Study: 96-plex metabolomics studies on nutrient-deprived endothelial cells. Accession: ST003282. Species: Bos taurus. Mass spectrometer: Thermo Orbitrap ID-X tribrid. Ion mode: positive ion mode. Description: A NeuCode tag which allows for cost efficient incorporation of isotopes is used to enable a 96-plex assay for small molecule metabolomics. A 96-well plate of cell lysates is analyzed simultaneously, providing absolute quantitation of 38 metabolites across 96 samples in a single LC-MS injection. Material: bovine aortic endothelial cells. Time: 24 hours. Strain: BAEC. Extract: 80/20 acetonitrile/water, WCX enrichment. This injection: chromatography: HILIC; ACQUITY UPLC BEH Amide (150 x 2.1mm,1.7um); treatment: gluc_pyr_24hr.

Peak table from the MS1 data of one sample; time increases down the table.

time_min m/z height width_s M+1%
12.73 282.330 1.5e5 16 -
12.73 276.247 1.4e5 8 -
12.75 210.227 1.5e5 5 -
12.75 254.309 8.6e5 5 44
12.75 259.777 5.9e5 6 49
12.75 255.759 4.3e5 6 -
12.75 249.783 3.0e5 5 -
12.75 256.768 2.8e5 5 -
12.75 259.256 2.8e5 5 -
12.75 259.266 2.7e5 6 -
12.75 259.757 2.7e5 9 -
12.75 254.750 2.3e5 6 -
12.75 251.276 1.9e5 6 -
12.75 250.248 1.8e5 6 -
12.75 253.747 1.7e5 5 -
12.75 253.807 1.6e5 9 -
12.75 255.254 1.3e5 6 -
12.75 252.270 1.3e5 9 -
12.76 277.302 5.2e5 14 -
12.76 276.809 3.0e5 5 -
12.76 280.318 2.8e5 17 -
12.76 284.280 2.6e5 5 -
12.76 282.276 2.5e5 14 -
12.76 277.279 1.6e5 5 -
12.76 276.332 1.3e5 6 -
12.76 281.251 1.3e5 13 -
12.78 219.744 3.1e5 6 -
12.78 217.237 1.3e5 9 -
12.78 218.240 1.3e5 9 -
12.78 256.804 3.9e5 5 -
12.78 255.798 3.1e5 5 -
12.78 256.766 3.0e5 6 -
12.78 259.311 1.7e5 5 -
12.78 252.301 1.7e5 6 -
12.78 257.775 1.4e5 6 -
12.78 255.264 1.4e5 5 -
12.78 256.258 1.2e5 6 -
12.78 277.269 1.8e5 13 56
12.78 281.269 1.7e5 19 -
12.78 283.784 1.5e5 13 -
